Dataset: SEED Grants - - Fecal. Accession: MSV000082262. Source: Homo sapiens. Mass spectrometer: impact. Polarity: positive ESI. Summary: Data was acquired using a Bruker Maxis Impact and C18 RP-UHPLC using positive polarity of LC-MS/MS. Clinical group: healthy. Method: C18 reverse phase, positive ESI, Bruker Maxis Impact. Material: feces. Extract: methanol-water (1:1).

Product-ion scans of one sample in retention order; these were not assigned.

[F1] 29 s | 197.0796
strong (>30%): 100.076
medium (5-30%): 191.024 181.134 174.984 173.013 165.045 155.002 147.034 137.063 129.022
weak (<5%): 195.115 174.043 157.020 156.964 153.056 152.075 151.126 145.018 138.965 138.113 138.058 137.109 130.980 127.005 122.084 121.075 114.067 111.012 110.083 109.075 107.074 105.047 98.978 96.047 95.051

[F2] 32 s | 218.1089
strong (>30%): 218.109 215.026 198.998 191.059 191.024 188.053 173.011 162.071 156.141 156.034 137.058 122.059 116.106 105.035 100.075 72.081
medium (5-30%): 197.014 178.070 161.042 160.991 150.985 149.014 147.031 139.028 138.966 131.003 129.023 125.063 115.005

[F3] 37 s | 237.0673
strong (>30%): 234.953
medium (5-30%): 233.037 216.939 215.028 205.039 203.021 198.933 197.014 189.043 179.120 177.010 174.986 171.034 165.063 165.039 153.022 146.096 146.060 139.036 137.061 134.095 132.079 120.081 111.054 105.034 100.075

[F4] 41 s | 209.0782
strong (>30%): 162.056 144.045
medium (5-30%): 174.986 163.058 156.974 149.060 148.040 145.048 134.061 105.034
weak (<5%): 184.969 171.036 167.072 164.113 158.997 146.062 145.017 138.963 136.075 123.043 121.040 120.953 119.037 116.048 115.008 95.049 84.956

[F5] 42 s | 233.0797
strong (>30%): 219.052 216.943 215.088 209.073 207.055 207.021 205.044 203.060 203.027 201.046 198.932 191.063 189.047 187.035 185.049 179.044 173.042 162.057 159.034 151.030 146.062 146.026 143.001 133.017 131.005 123.045 115.006 114.046 109.064 86.098 84.961 84.080

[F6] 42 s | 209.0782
strong (>30%): 162.056 144.046
medium (5-30%): 184.970 174.985 163.059 149.059 148.040 134.060 105.037
weak (<5%): 177.045 176.982 156.976 146.062 145.049 138.966 137.030 136.080 135.067 134.100 120.045 116.050 109.079 109.066 107.050 106.063 84.960 77.038

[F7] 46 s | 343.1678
strong (>30%): 269.096 180.048 163.076 157.084 152.053 105.033
medium (5-30%): 341.170 270.099 245.033 233.068 231.057 229.061 221.034 213.043 209.078 207.062 206.065 205.041 195.038 191.060 189.044 182.064 147.070 146.063 139.022
weak (<5%): 323.154 215.051 215.026 208.096 187.030 183.152 181.048 165.037 164.077 159.034 98.975

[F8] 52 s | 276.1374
strong (>30%): 252.964 234.954 132.057
medium (5-30%): 259.118 236.951 235.953 217.076 216.942 205.040 198.933 189.046 187.028 186.050 184.053 169.028 167.026 157.007 149.084 148.077 143.005 133.054 131.049 120.081 118.047 103.054
weak (<5%): 215.021 209.072 207.055 197.018 191.056 171.088 143.039 141.011 139.032 133.018 113.017

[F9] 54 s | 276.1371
strong (>30%): 234.953 132.057
medium (5-30%): 259.117 254.960 253.965 252.964 236.953 235.951 231.085 217.075 216.941 205.040 199.065 198.931 186.051 184.053 180.090 171.087 169.022 167.027 157.005 149.083 148.076 141.013 139.029 133.050 131.049 125.095 120.081 103.055
weak (<5%): 207.057 185.057 174.986 173.015 159.024 107.050

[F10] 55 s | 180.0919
strong (>30%): 178.135
medium (5-30%): 173.049 163.030 159.036 155.040 147.032 145.017 141.021 135.093 127.006 118.047 109.043
weak (<5%): 177.043 176.980 176.119 174.986 171.088 165.045 156.976 144.064 137.107 137.029 136.096 133.016 132.086 129.024 127.052 125.098 115.008 108.997 108.083 91.055

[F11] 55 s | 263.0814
strong (>30%): 261.132
medium (5-30%): 217.076 199.065 180.092 171.087 127.052 118.047
weak (<5%): 235.088 234.953 187.029 173.049 163.002 144.993 144.063 143.107 125.096

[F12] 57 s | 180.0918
strong (>30%): 178.135
medium (5-30%): 177.045 176.119 173.050 165.043 163.029 159.034 155.039 147.033 145.018 129.023 127.052 127.008 118.048 115.006 109.043
weak (<5%): 176.981 174.984 171.087 144.064 141.023 137.028 135.093 133.018 132.081 125.095 108.081 107.088 105.069 98.031 91.054 71.049

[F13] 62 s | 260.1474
strong (>30%): 234.952 217.076 199.064 180.092 171.087 118.047
medium (5-30%): 252.963 236.948 235.950 235.085 233.064 216.939 215.059 201.044 201.000 198.996 198.931 191.058 189.040 181.055 177.039 173.049 163.026 162.081 159.032 155.038 153.070 147.036 145.017 144.062 143.107 127.052 125.095 107.086 105.036 84.960

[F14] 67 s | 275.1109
strong (>30%): 234.952
medium (5-30%): 275.111 259.117 252.962 236.950 235.953 233.066 217.103 216.944 198.932
weak (<5%): 258.962 254.957 253.962 250.938 231.082 227.041 217.944 217.079 215.025 201.046 194.951 191.026 177.035 176.937 171.034 170.963 169.018 163.028 159.033 158.929 149.014 139.040 131.000 129.024 105.038 84.959

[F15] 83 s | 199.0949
strong (>30%): 176.982 174.983 158.971
medium (5-30%): 194.991 192.988 175.984 157.019 156.973 140.959 138.964 125.003 120.954 107.048 106.991 105.042 91.055
weak (<5%): 98.988

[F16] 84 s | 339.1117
strong (>30%): 337.106
medium (5-30%): 337.067 303.051 276.973 258.964 253.045 233.968 228.055 223.095 183.100 183.037 181.085 179.069 139.041 105.034
weak (<5%): 337.192 308.910 258.921 257.032 254.033 245.070 239.059 215.061 181.040 165.091 163.073 98.988

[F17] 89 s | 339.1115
strong (>30%): 337.107 258.966
medium (5-30%): 303.049 276.979 269.042 257.068 239.060 233.972 228.056 223.100 219.056 218.011 210.047 198.995 197.043 197.018 183.099 181.049 163.079 139.039 107.051 105.034 98.976

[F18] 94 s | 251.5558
strong (>30%): 234.952 139.039
medium (5-30%): 245.036 239.060 235.951 227.022 225.008 216.943 215.023 209.013 199.029 198.928 197.015 185.011 184.003 181.038 181.019 179.003 167.005 165.019 163.033 161.057 129.041 128.988 105.033 98.983
weak (<5%): 221.062 207.060 205.040 182.060 179.037 165.993 158.928 147.016 123.046 83.051

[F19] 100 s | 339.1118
strong (>30%): 337.106
medium (5-30%): 305.030 303.052 267.056 258.965 239.060 198.994 163.075 139.041 105.033
weak (<5%): 296.921 295.914 295.047 290.901 233.966 223.030 215.028 183.101

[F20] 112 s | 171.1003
strong (>30%): 141.055 111.008
medium (5-30%): 142.058 134.942 127.040 126.031 112.012 108.019 97.008 88.955 84.959 81.035 68.998
weak (<5%): 124.014 97.027 91.051

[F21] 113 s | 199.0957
strong (>30%): 176.981 174.983
medium (5-30%): 197.013 194.992 192.981 187.028 174.002 171.036 169.019 158.970 156.974 153.021 151.124 145.024 141.052 140.963 138.965 137.108 125.060 125.003 106.992 105.044 91.056 84.960

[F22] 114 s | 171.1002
strong (>30%): 111.008
medium (5-30%): 141.055 127.038 126.033 126.015 124.015 112.013 97.008 95.048 88.982 88.955 84.961 68.999
weak (<5%): 122.018

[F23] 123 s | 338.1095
strong (>30%): 338.108 294.921 258.964
medium (5-30%): 312.932 308.908 276.976 276.913 261.027 252.906 235.049 233.970 215.023 198.996 197.012 179.004 126.987 105.035 84.960

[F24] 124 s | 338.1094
strong (>30%): 338.109 294.919 258.965
medium (5-30%): 312.935 290.905 276.971 235.047 233.971 221.069 203.061 198.996 198.013 191.066 185.052 181.055 167.072 137.060

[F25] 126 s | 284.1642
strong (>30%): 249.160 235.051 114.066
medium (5-30%): 269.921 267.171 267.046 266.146 265.144 262.947 252.967 249.039 244.932 237.162 234.954 233.067 223.146 221.165 221.070 219.150 217.076 217.039 216.940 215.024 203.061 199.029 193.133 191.059 185.050 181.018 177.138 173.047 153.059 137.063 115.067 98.976 89.060

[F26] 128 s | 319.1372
strong (>30%): 319.138
medium (5-30%): 303.143 277.076 261.130 259.050 235.051 221.072 217.076 217.040 215.066 203.061 199.031 197.017 102.091
weak (<5%): 317.178 304.155 290.909 269.919 266.948 262.140 252.968 241.037 233.066 229.064 227.057 207.058 173.132 149.059 124.119 105.033 98.986 84.960

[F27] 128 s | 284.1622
strong (>30%): 249.163 114.067
medium (5-30%): 284.165 269.914 267.171 267.050 265.149 264.999 262.948 250.165 249.033 244.934 237.159 237.004 235.052 234.955 225.109 223.094 221.164 221.071 219.151 217.075 217.041 203.063 199.029 191.154 191.059 177.139 165.100 153.058 149.106 137.060 114.046 98.976 89.060
weak (<5%): 181.017

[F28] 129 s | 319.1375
strong (>30%): 319.137
medium (5-30%): 303.143 261.130 259.061 248.938 235.050 221.070 217.038 199.029 102.090 84.961
weak (<5%): 317.121 301.056 260.095 253.074 253.039 236.051 233.078 231.091 229.078 215.059 205.102 199.064 185.085 181.048 173.129 167.072 163.007 155.038 149.062 123.118

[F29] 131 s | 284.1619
strong (>30%): 249.163 114.066
medium (5-30%): 284.164 268.176 267.173 267.048 261.066 250.166 244.933 243.052 237.163 235.089 235.053 234.950 221.166 221.072 219.151 217.075 217.039 203.058 199.027 193.132 181.055 177.139 173.049 137.061 98.976
weak (<5%): 282.140 265.142 223.098 219.044 191.060 185.078 184.969 178.144 115.070

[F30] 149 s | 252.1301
strong (>30%): 237.162 234.953 219.151 191.156
medium (5-30%): 252.130 235.953 234.149 216.944 201.046 198.936 174.988 169.020 135.095 126.081 121.076 108.069 107.061
weak (<5%): 241.037 220.154 201.012 196.064 191.060 182.997 174.128 163.016 156.977 148.099 146.095 137.056 132.997 122.085 116.996 110.061 102.093 98.986 96.067

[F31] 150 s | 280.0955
strong (>30%): 204.045 156.013 124.088 108.045 92.050
medium (5-30%): 213.115 205.048 186.034 153.055 125.090 125.070 122.072 110.061 109.048
weak (<5%): 280.095 265.158 214.118 206.045 185.082 170.059 169.051 158.012 157.015 154.063 123.079 120.081 110.976 107.061 98.977 95.061 93.056 80.051

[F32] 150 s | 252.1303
strong (>30%): 252.131 237.162 234.955 219.150 191.155
medium (5-30%): 243.052 241.040 235.952 234.154 223.029 219.026 216.943 216.068 215.025 213.050 208.128 205.039 199.059 198.932 192.942 189.012 187.026 182.999 181.040 179.069 161.102 153.093 139.086 133.088 132.083 116.107 108.068 107.052 105.035 102.093 98.987

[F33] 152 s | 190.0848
strong (>30%): 146.061 120.081 113.017
medium (5-30%): 147.071 132.044 130.066 128.051 121.087 119.074 118.066 103.055 93.071 91.055 70.995
weak (<5%): 117.003 115.013 108.047 105.046 104.053 95.047 86.007

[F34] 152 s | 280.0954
strong (>30%): 204.045 156.013 124.088 108.045 92.050
medium (5-30%): 213.115 205.047 186.034 125.091 122.072 110.060 95.061
weak (<5%): 280.096 265.157 214.117 206.042 157.015 125.072 123.079 120.081 120.056 113.017 109.048 107.061 93.055 80.050

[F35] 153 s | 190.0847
strong (>30%): 146.062 120.082 113.017
medium (5-30%): 132.046 130.066 128.052 121.084 119.074 118.065 114.025 103.055 93.059 91.053 70.997
weak (<5%): 180.048 146.098 139.007 134.099 132.077 129.049 122.094 115.012 108.046 105.045 104.054 98.984 95.050 94.066 86.006 77.040

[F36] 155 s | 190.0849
strong (>30%): 120.082 113.018
medium (5-30%): 146.062 130.066 119.073 118.065 103.055 93.058 70.996
weak (<5%): 132.046 131.065 128.050 121.084 117.057 114.023 105.046 94.066 91.055 86.006

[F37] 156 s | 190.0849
strong (>30%): 120.082 113.017
medium (5-30%): 146.062 130.066 121.084 119.074 118.066 103.055 70.996
weak (<5%): 132.046 131.063 128.050 114.023 105.046 104.058 95.050 94.065 93.058 91.055 86.006 77.039 69.046

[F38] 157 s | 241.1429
strong (>30%): 241.143 120.082
medium (5-30%): 225.044 217.077 199.065 189.044 181.055 179.155 153.022 146.998 128.985 126.055 123.081 121.085 116.987 111.032 110.975 107.085 103.055 98.976
weak (<5%): 239.178 221.169 215.060 195.034 181.132 179.039 171.035 158.997 151.124 145.100 135.092 133.098 119.072 105.032 93.057 91.056

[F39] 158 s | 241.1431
strong (>30%): 241.143 217.074 199.066 126.056 120.082
medium (5-30%): 239.129 233.070 225.044 221.166 215.060 203.063 197.056 189.045 183.031 181.135 181.053 179.036 167.039 153.025 151.124 151.099 149.102 149.070 135.087 128.987 121.081 118.066 116.987 110.977 105.070 105.032 103.054 98.977 96.068 93.068 84.962

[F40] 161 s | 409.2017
strong (>30%): 409.201 391.196
medium (5-30%): 407.191 392.198 343.144 261.066
weak (<5%): 393.205 361.154 347.170 331.150 325.133 313.133 295.131 243.054 241.143 237.108 230.140 217.082
